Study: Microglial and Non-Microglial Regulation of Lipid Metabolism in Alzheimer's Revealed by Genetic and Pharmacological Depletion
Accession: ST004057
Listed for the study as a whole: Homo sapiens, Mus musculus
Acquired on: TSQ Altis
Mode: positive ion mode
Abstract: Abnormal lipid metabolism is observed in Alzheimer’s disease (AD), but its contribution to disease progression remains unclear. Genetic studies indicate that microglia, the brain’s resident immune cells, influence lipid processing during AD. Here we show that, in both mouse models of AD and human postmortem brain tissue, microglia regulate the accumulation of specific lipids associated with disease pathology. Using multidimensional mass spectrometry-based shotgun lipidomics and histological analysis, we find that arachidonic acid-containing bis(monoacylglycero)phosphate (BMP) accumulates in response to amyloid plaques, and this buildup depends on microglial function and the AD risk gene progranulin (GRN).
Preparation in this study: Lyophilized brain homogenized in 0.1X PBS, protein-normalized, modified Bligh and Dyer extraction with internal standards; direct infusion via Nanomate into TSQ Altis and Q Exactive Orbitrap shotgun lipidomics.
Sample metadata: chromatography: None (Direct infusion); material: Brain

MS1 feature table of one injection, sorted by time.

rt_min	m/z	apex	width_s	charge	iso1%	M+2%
5.43	980.9	1.5e5	9	-	-	-
5.44	875.3	2.3e5	31	-	-	-
5.44	744.8	2.3e5	7	-	-	-
5.44	612.8	2.2e5	20	-	-	-
5.44	987.3	2.0e5	17	-	-	-
5.46	899.6	3.1e5	13	-	-	-
5.46	982.3	2.9e5	273	-	-	-
5.46	654.9	2.3e5	6	-	-	-
5.46	916.0	2.2e5	6	-	-	-
5.47	701.3	2.9e5	6	-	-	-
5.47	705.7	2.7e5	9	-	-	-
5.47	665.5	2.4e5	13	-	-	-
5.47	914.1	2.1e5	4	-	-	-
5.47	865.8	1.5e5	6	-	-	-
5.47	882.8	1.4e5	6	-	-	-
5.48	828.7	3.0e5	6	-	-	-
5.48	664.8	2.3e5	6	-	-	-
5.48	996.8	2.0e5	12	-	-	-
5.48	922.1	1.9e5	13	-	-	-
5.50	745.4	3.3e5	9	-	-	-
5.50	778.1	3.2e5	6	-	-	-
5.50	618.3	2.7e5	10	-	-	-
5.50	648.9	2.2e5	4	-	-	-
5.50	857.8	2.1e5	6	-	-	-
5.50	960.1	1.9e5	9	-	-	-
5.50	977.0	1.4e5	9	-	-	-
5.51	655.3	2.6e5	33	-	-	-
5.51	990.4	2.6e5	19	-	-	-
5.51	860.1	2.5e5	14	-	-	-
5.51	879.6	2.5e5	17	-	-	-
5.51	955.2	2.5e5	18	-	-	-
5.51	875.0	2.0e5	7	-	-	-
5.51	942.9	1.8e5	6	-	-	-
5.52	731.2	2.8e5	6	-	-	-
5.52	655.9	2.6e5	29	-	-	-
5.52	885.9	2.5e5	10	-	-	-
5.52	870.8	2.3e5	5	-	-	-
5.52	895.9	2.3e5	10	-	-	-
5.52	984.3	2.3e5	15	-	-	-
5.52	718.9	2.2e5	38	-	-	-
5.52	870.1	2.1e5	4	-	-	-
5.52	714.0	2.0e5	18	-	-	-
5.54	731.8	3.0e5	4	-	-	-
5.54	962.8	2.6e5	10	-	-	-
5.54	608.9	2.6e5	26	-	-	-
5.54	709.9	2.4e5	6	-	-	-
5.54	690.0	2.4e5	26	-	-	-
5.54	873.8	2.2e5	16	-	-	-
5.54	993.0	2.2e5	20	-	-	-
5.54	889.7	2.0e5	18	-	-	-
5.54	965.8	1.6e5	5	-	-	-
5.55	686.1	2.9e5	6	-	-	-
5.55	886.5	2.6e5	285	-	-	-
5.55	632.9	2.5e5	9	-	-	-
5.55	702.9	2.5e5	5	-	-	-
5.55	988.1	2.1e5	17	-	-	-
5.56	941.5	2.8e5	33	-	-	-
5.56	615.4	2.3e5	20	-	-	-
5.58	625.2	3.0e5	30	-	-	-
5.58	690.9	2.8e5	12	-	-	-
5.58	652.8	2.6e5	3	-	-	-
5.58	912.7	2.5e5	6	-	-	-
5.58	904.6	2.4e5	36	-	-	-
5.58	630.7	2.3e5	8	-	-	-
5.58	893.1	2.1e5	9	-	-	-
5.58	923.0	2.0e5	9	-	-	-
5.59	871.5	2.9e5	12	-	-	-
5.59	725.9	2.8e5	5	-	-	-
5.60	698.1	3.1e5	9	-	-	-
5.60	942.5	2.8e5	42	-	-	-
5.60	910.6	2.6e5	6	-	-	-
5.60	923.7	2.2e5	30	-	-	-
5.62	748.9	3.2e5	14	-	-	-
5.62	662.6	2.9e5	11	-	-	-
5.62	928.2	2.3e5	10	-	-	-
5.62	648.9	2.3e5	6	-	-	-
5.62	957.9	2.0e5	11	-	-	-
5.62	988.5	1.9e5	10	-	-	-
5.63	686.5	3.1e5	7	-	-	-
5.63	836.7	3.1e5	16	-	-	-
5.63	649.7	2.9e5	15	-	-	-
5.63	985.5	2.3e5	30	-	-	-
5.64	707.1	2.8e5	18	-	-	-
5.64	921.8	2.6e5	10	-	-	-
5.64	936.7	2.6e5	21	-	-	-
5.64	656.4	2.5e5	45	-	-	-
5.64	720.9	2.5e5	29	-	-	-
5.64	876.8	2.2e5	6	-	-	-
5.64	955.9	1.4e5	6	-	-	-
5.66	644.6	3.0e5	30	-	-	-
5.66	642.9	2.5e5	26	-	-	-
5.66	661.1	2.4e5	14	-	-	-
5.66	979.9	2.3e5	14	-	-	-
5.66	624.5	2.3e5	25	-	-	-
5.66	685.1	1.7e5	5	-	-	-
5.67	673.1	3.0e5	34	-	-	-
5.67	718.0	2.7e5	15	-	-	-
5.67	733.1	2.7e5	20	-	-	-
5.67	620.3	2.5e5	41	-	-	-
5.67	719.8	2.2e5	13	-	-	-
